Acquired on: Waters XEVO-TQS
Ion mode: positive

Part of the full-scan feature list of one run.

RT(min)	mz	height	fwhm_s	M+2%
9.39	138.903	1.2e7	42	-
9.47	139.223	1.1e7	39	-
9.47	138.647	1.1e7	36	-
9.49	138.839	1.1e7	41	-
9.51	138.775	1.1e7	48	-
9.51	138.967	1.1e7	52	-
9.76	110.805	2.3e7	65	-
9.76	111.317	1.6e7	66	-
9.77	110.869	2.5e7	65	-
9.77	111.125	2.5e7	71	-
9.77	111.189	2.5e7	63	-
9.77	110.677	1.9e7	71	-
9.77	110.613	1.7e7	63	-
9.79	110.549	1.3e7	65	-
9.84	124.886	1.2e7	70	-
9.89	110.933	2.5e7	77	-
9.89	110.997	2.4e7	77	-
9.89	125.014	1.2e7	79	-
9.91	111.061	2.6e7	67	-
9.91	110.741	2.2e7	66	-
9.93	182.171	2.8e7	23	-
9.94	182.235	2.4e7	26	-
9.94	111.381	1.1e7	49	-
9.98	182.107	2.5e7	23	-
9.98	182.427	1.5e7	21	-
9.99	182.043	2.4e7	26	-
9.99	111.253	2.1e7	77	-
9.99	125.142	1.4e7	62	-
9.99	124.758	1.3e7	49	-
9.99	125.270	1.1e7	57	-
10.01	181.979	2.6e7	23	-
10.01	181.915	2.3e7	25	-
10.01	181.787	2.1e7	24	-
10.01	124.630	1.2e7	51	-
10.01	124.694	1.1e7	47	-
10.03	182.299	2.7e7	19	-
10.03	181.851	2.2e7	25	-
10.03	181.723	2.1e7	21	-
10.03	181.659	1.8e7	23	-
10.04	182.363	2.3e7	20	-
10.04	181.595	1.3e7	19	-
10.06	124.822	1.1e7	78	-
10.08	124.950	1.3e7	48	-
10.11	125.078	1.5e7	57	-
10.31	178.074	1.1e7	24	-
10.38	178.138	1.3e7	20	-
10.39	177.946	1.2e7	22	-
10.39	177.818	1.1e7	24	-
10.44	178.202	1.1e7	23	-
10.46	167.193	1.3e7	18	-
10.46	178.010	1.2e7	26	-
10.48	167.129	1.3e7	20	-
10.48	166.937	1.3e7	20	-
10.48	166.809	1.2e7	21	-
10.48	167.001	1.1e7	20	-
10.54	166.873	1.3e7	18	-
10.54	167.065	1.2e7	20	-
10.54	167.257	1.2e7	20	-
10.56	166.745	1.3e7	17	-
11.13	166.745	1.1e7	19	-
11.50	136.343	1.1e7	25	-
11.51	136.151	2.8e7	24	-
11.51	136.023	2.6e7	24	-
11.51	135.959	2.5e7	25	-
11.51	135.639	2.4e7	22	-
11.56	135.511	2.0e7	23	-
11.58	135.767	2.9e7	22	-
11.58	136.087	2.8e7	22	-
11.58	135.895	2.5e7	24	-
11.58	136.215	2.1e7	24	-
11.58	136.279	1.9e7	24	-
11.58	135.447	1.6e7	15	-
11.60	135.831	3.0e7	24	-
11.60	135.703	2.4e7	24	-
11.65	135.575	2.3e7	25	-
12.00	98.452	3.2e7	18	-
12.01	99.028	6.0e7	15	-
12.01	98.644	4.9e7	17	-
12.01	99.220	3.5e7	14	-
12.01	98.388	2.3e7	16	-
12.03	98.772	6.0e7	14	-
12.03	98.900	5.9e7	16	-
12.03	98.836	5.8e7	16	-
12.03	98.964	5.7e7	16	-
12.03	98.708	5.3e7	16	-
12.03	98.580	4.8e7	17	-
12.03	99.156	4.7e7	16	-
12.03	98.516	3.9e7	18	-
12.05	99.092	5.4e7	16	-
12.05	99.284	2.2e7	16	-
12.92	578.170	1.2e7	17	-
12.92	578.042	1.1e7	16	-
13.05	195.164	1.1e7	28	-
13.07	195.100	1.2e7	24	-
13.08	194.972	1.1e7	27	-
13.10	195.036	1.1e7	25	-
13.10	194.908	1.1e7	26	-
13.12	195.228	1.1e7	23	-
13.13	498.612	1.4e7	94	-
13.15	498.164	3.1e7	96	-
13.15	497.972	3.0e7	97	-
13.15	497.844	2.9e7	81	-
13.15	498.228	2.8e7	98	-
13.15	497.780	2.8e7	96	-
13.15	497.908	2.7e7	97	-
13.15	498.292	2.6e7	110	-
13.15	497.716	2.1e7	91	-
13.15	498.548	1.8e7	80	-
13.15	498.676	1.2e7	98	-
13.15	499.124	1.1e7	95	-
13.15	498.868	1.1e7	103	-
13.17	499.188	1.2e7	96	-
13.25	498.100	3.0e7	97	-
13.25	498.036	2.9e7	97	-
13.27	498.356	2.6e7	93	-
13.27	498.420	2.4e7	94	-
13.27	498.484	1.8e7	101	-
13.27	498.996	1.3e7	74	-
13.27	497.652	1.2e7	107	-
13.28	148.888	2.9e7	51	-
13.28	148.504	2.8e7	46	-
13.28	499.060	1.1e7	82	-
13.30	498.740	1.2e7	89	-
13.45	149.016	3.1e7	56	-
13.45	148.952	3.0e7	57	-
13.45	148.824	2.9e7	47	-
13.45	149.144	2.6e7	46	-
13.45	148.632	2.5e7	60	-
13.45	149.208	2.2e7	47	-
13.47	149.080	2.8e7	47	-
13.47	148.696	2.7e7	58	-
13.52	148.760	3.0e7	61	-
13.52	148.568	2.3e7	57	-
13.52	148.440	1.8e7	65	-
13.53	121.046	1.1e7	66	-
13.57	149.272	1.8e7	18	-
13.58	498.804	1.1e7	99	-
13.95	59.089	2.6e7	290	-
14.05	58.577	1.9e7	273	-
14.05	533.175	1.4e7	96	-
14.07	59.217	2.7e7	279	-
14.07	59.281	1.9e7	297	-
14.12	532.727	1.7e7	96	-
14.14	622.078	1.1e7	21	-
14.15	531.959	4.1e7	101	-
14.15	532.663	1.8e7	96	-
14.15	622.014	1.3e7	19	-
14.15	621.886	1.1e7	15	-
14.15	622.206	1.1e7	22	-
14.17	533.047	1.5e7	97	-
14.17	515.317	1.4e7	90	-
14.17	622.334	1.1e7	20	-
14.19	531.639	1.8e7	97	-
14.19	622.142	1.3e7	18	-
14.20	515.189	1.6e7	91	-
14.20	622.270	1.1e7	21	-
14.20	621.822	1.1e7	19	-
14.22	532.791	1.8e7	97	-
14.22	515.253	1.4e7	96	-
14.27	531.831	3.8e7	99	-
14.27	532.407	3.4e7	96	-
14.27	532.535	2.3e7	99	-
14.27	532.983	1.6e7	94	-
14.30	533.431	1.2e7	86	-
14.32	533.111	1.6e7	90	-
14.34	532.215	4.2e7	97	-
14.39	533.367	1.5e7	86	-
14.40	532.023	4.2e7	104	-
14.40	532.279	4.0e7	96	-
14.40	515.061	1.5e7	100	-
14.42	532.151	4.5e7	96	-
14.42	531.895	3.9e7	100	-
14.42	166.873	1.3e7	42	-
14.44	532.471	3.0e7	96	-
14.44	514.741	1.5e7	91	-
14.45	532.599	1.9e7	94	-
14.45	532.855	1.6e7	102	-
14.45	472.178	1.4e7	91	-
14.45	471.794	1.3e7	97	-
14.47	532.343	4.0e7	98	-
14.47	472.050	1.6e7	81	-
14.49	515.381	1.4e7	97	-
14.52	471.730	1.1e7	54	-
14.52	166.937	1.1e7	65	-
14.54	471.986	1.6e7	72	-
14.54	167.257	1.4e7	35	-
14.54	167.001	1.1e7	53	-
14.54	167.193	1.1e7	51	-
14.55	532.087	4.3e7	97	-
14.55	472.434	1.4e7	79	-
14.57	514.997	1.5e7	99	-
14.57	293.732	1.1e7	60	-
14.60	471.922	1.4e7	94	-
14.62	293.604	1.1e7	74	-
14.64	471.858	1.5e7	89	-
14.64	294.052	1.1e7	74	-
14.65	292.707	3.9e7	89	-
14.65	293.347	3.8e7	93	-
14.65	531.767	3.3e7	106	-
14.65	293.411	3.3e7	73	-
14.65	293.475	2.0e7	71	-
14.65	532.919	1.7e7	103	-
14.65	293.924	1.1e7	73	-
14.67	293.091	5.2e7	81	-
14.67	293.027	5.2e7	76	-
14.67	292.899	4.8e7	72	-
14.67	293.155	4.7e7	72	-
14.67	292.835	4.6e7	89	-
14.67	472.114	1.7e7	80	-
14.67	515.125	1.6e7	101	-
14.67	58.513	1.6e7	286	-
14.67	472.370	1.4e7	79	-
14.67	514.805	1.3e7	89	-
14.69	293.988	1.5e7	52	-
14.70	531.703	2.8e7	102	-
14.70	533.239	1.5e7	97	-
14.74	292.643	3.5e7	84	-
14.74	472.242	1.5e7	91	-
14.74	533.303	1.4e7	84	-
14.79	514.933	1.6e7	92	-
14.80	514.869	1.3e7	96	-
14.80	293.859	1.1e7	80	-
14.82	472.306	1.4e7	80	-
14.85	294.116	1.3e7	82	-
14.89	293.539	1.4e7	71	-
14.90	293.219	4.9e7	80	-
14.90	292.579	2.8e7	93	-
14.90	293.667	1.2e7	71	-
14.92	292.515	1.2e7	69	-
14.95	292.963	4.8e7	88	-
14.95	292.771	4.4e7	83	-
15.04	293.284	4.3e7	93	-
15.04	294.180	1.2e7	79	-
16.04	393.067	1.2e7	150	-
16.21	415.021	1.2e7	97	-
16.22	392.875	1.3e7	140	-
16.22	415.213	1.3e7	81	-
16.27	414.957	1.3e7	96	-
16.36	182.171	1.3e7	179	-
16.44	666.305	1.2e7	21	-
16.44	666.049	1.1e7	32	-
16.49	666.113	1.2e7	23	-
16.73	415.085	1.2e7	100	-
16.74	182.107	1.3e7	190	-
16.76	181.787	1.1e7	119	-
16.79	393.131	1.2e7	138	-
16.81	58.897	2.8e7	282	-
16.83	58.833	2.8e7	280	-
16.83	59.025	2.7e7	294	-
16.83	414.765	1.1e7	78	-
16.88	58.769	2.5e7	302	-
16.88	415.149	1.2e7	95	-
16.91	181.851	1.2e7	201	-
16.93	181.915	1.2e7	176	-
16.96	393.323	1.2e7	123	-
16.98	392.811	1.3e7	124	-
16.98	393.003	1.3e7	140	-
17.01	392.747	1.2e7	121	-
17.01	182.299	1.1e7	186	-
17.03	393.195	1.5e7	122	-
17.08	182.235	1.3e7	119	-
17.08	392.939	1.2e7	143	-
17.11	182.043	1.3e7	141	-
17.11	407.085	1.2e7	45	-
17.11	553.656	1.2e7	110	-
17.13	393.259	1.3e7	113	-
17.14	374.314	2.6e7	144	-
17.14	427.758	1.3e7	57	-
17.14	374.570	1.1e7	75	-
17.18	374.058	2.6e7	144	-
17.18	427.054	2.5e7	155	-
17.19	427.182	2.8e7	142	-
17.19	374.250	2.7e7	105	-
17.19	374.122	2.7e7	161	-
17.19	427.374	2.4e7	144	-
17.19	427.438	2.2e7	142	-
17.19	181.979	1.3e7	186	-
17.19	325.222	1.2e7	106	-
17.19	324.710	1.2e7	81	-
17.19	427.822	1.1e7	59	-
17.21	324.198	3.8e7	96	-
17.21	427.246	2.9e7	148	-
17.21	426.990	2.7e7	156	-
17.21	426.862	2.5e7	144	-
17.21	427.502	1.8e7	149	-
17.21	426.734	1.8e7	150	-
17.23	91.027	1.3e7	198	-
17.24	91.219	1.2e7	111	-
17.26	323.686	2.2e7	109	-
17.26	553.976	1.2e7	84	-
17.28	324.134	3.9e7	141	-
17.28	561.849	2.7e7	296	-
17.28	374.378	2.4e7	144	-
17.28	374.442	2.3e7	136	-
17.28	374.506	1.6e7	151	-
17.28	324.646	1.3e7	79	-
17.29	426.798	2.1e7	148	-
17.29	135.959	1.1e7	32	-
17.31	427.630	1.2e7	89	-
17.36	426.926	2.4e7	146	-
17.36	90.899	1.2e7	176	-
17.38	427.118	2.7e7	149	-
17.38	427.566	1.6e7	88	-
17.39	373.994	2.8e7	145	-
17.39	373.866	2.5e7	145	-
17.39	373.738	2.0e7	144	-
17.41	373.802	2.3e7	145	-
17.41	373.674	1.8e7	144	-
17.43	90.643	1.2e7	107	-
17.44	324.070	3.7e7	142	-
17.44	323.878	3.3e7	104	-
17.44	373.930	2.5e7	146	-
17.44	324.582	1.6e7	141	-
17.44	325.030	1.1e7	103	-
17.46	374.186	2.7e7	143	-
17.46	427.310	2.5e7	142	-
17.48	90.707	1.2e7	114	-
17.51	324.326	3.7e7	143	-
17.51	324.006	3.6e7	142	-
17.51	213.789	1.6e7	131	-
17.51	91.091	1.5e7	107	-
17.51	90.771	1.2e7	156	-
17.53	323.814	2.9e7	143	-
17.53	278.626	1.6e7	150	-
17.53	91.155	1.3e7	128	-
17.53	324.966	1.3e7	91	-
17.54	324.454	3.1e7	142	-
17.54	324.902	1.2e7	103	-
17.54	324.838	1.1e7	86	-
17.56	90.963	1.3e7	173	-
17.56	325.286	1.1e7	108	-
17.58	426.670	1.1e7	85	-
17.59	323.942	3.6e7	142	-
17.59	324.774	1.1e7	95	-
17.61	90.835	1.3e7	162	-
17.66	121.110	1.9e7	25	-
17.66	121.238	1.5e7	44	-
17.68	214.109	1.7e7	162	-
17.68	149.848	1.1e7	69	-
17.69	149.080	5.0e7	19	-
17.69	149.016	4.9e7	19	-
17.69	150.232	1.1e7	37	-
17.71	148.952	4.9e7	19	-
17.71	148.504	3.8e7	19	-
17.74	120.854	2.3e7	24	-
17.74	120.726	2.1e7	23	-
17.74	120.918	2.1e7	29	-
17.74	121.046	2.0e7	32	-
17.74	121.174	2.0e7	31	-
17.74	120.598	1.6e7	22	-
17.74	120.534	1.5e7	19	-
17.74	121.302	1.2e7	18	-
17.74	150.040	1.2e7	50	-
17.76	148.888	4.8e7	19	-
17.76	148.632	4.3e7	19	-
17.76	148.568	4.1e7	19	-
17.76	120.790	1.9e7	22	-
17.76	120.982	1.9e7	25	-
17.76	120.662	1.8e7	23	-
17.78	553.592	1.1e7	85	-
17.80	148.376	1.4e7	17	-
17.80	366.761	1.2e7	118	-
17.81	148.824	5.3e7	19	-
17.81	214.301	1.7e7	167	-
17.81	150.104	1.1e7	55	-
17.81	149.720	1.1e7	56	-
17.83	149.144	4.8e7	19	-
17.83	148.760	4.6e7	19	-
17.83	148.696	4.5e7	19	-
17.83	149.208	3.8e7	19	-
17.83	148.440	2.9e7	19	-
17.83	149.272	2.6e7	20	-
17.83	149.336	1.5e7	23	-
17.83	149.784	1.2e7	45	-
17.83	149.912	1.1e7	50	-
17.85	551.160	1.2e7	15	-
17.86	284.387	5.6e7	116	-
17.88	285.155	1.9e7	106	-
17.91	278.946	2.0e7	150	-
17.91	144.728	1.2e7	116	-
17.91	145.112	1.2e7	109	-
17.91	394.668	1.1e7	90	-
17.93	214.429	1.3e7	166	-
17.95	367.849	1.2e7	57	-
17.98	279.138	1.9e7	141	-
17.98	279.074	1.9e7	177	-
17.98	279.010	1.9e7	140	-
17.98	71.186	1.1e7	27	-
18.00	278.882	2.1e7	147	-
18.00	353.000	1.4e7	105	-
18.00	353.064	1.2e7	100	-
18.01	353.192	1.3e7	111	-
18.01	146.968	1.2e7	141	-
18.03	353.256	1.3e7	90	-
18.03	352.872	1.2e7	116	-
18.03	81.171	1.2e7	98	-
18.05	279.202	1.8e7	143	-
18.05	367.017	1.6e7	125	-
18.05	367.273	1.3e7	115	-
18.05	352.808	1.2e7	94	-
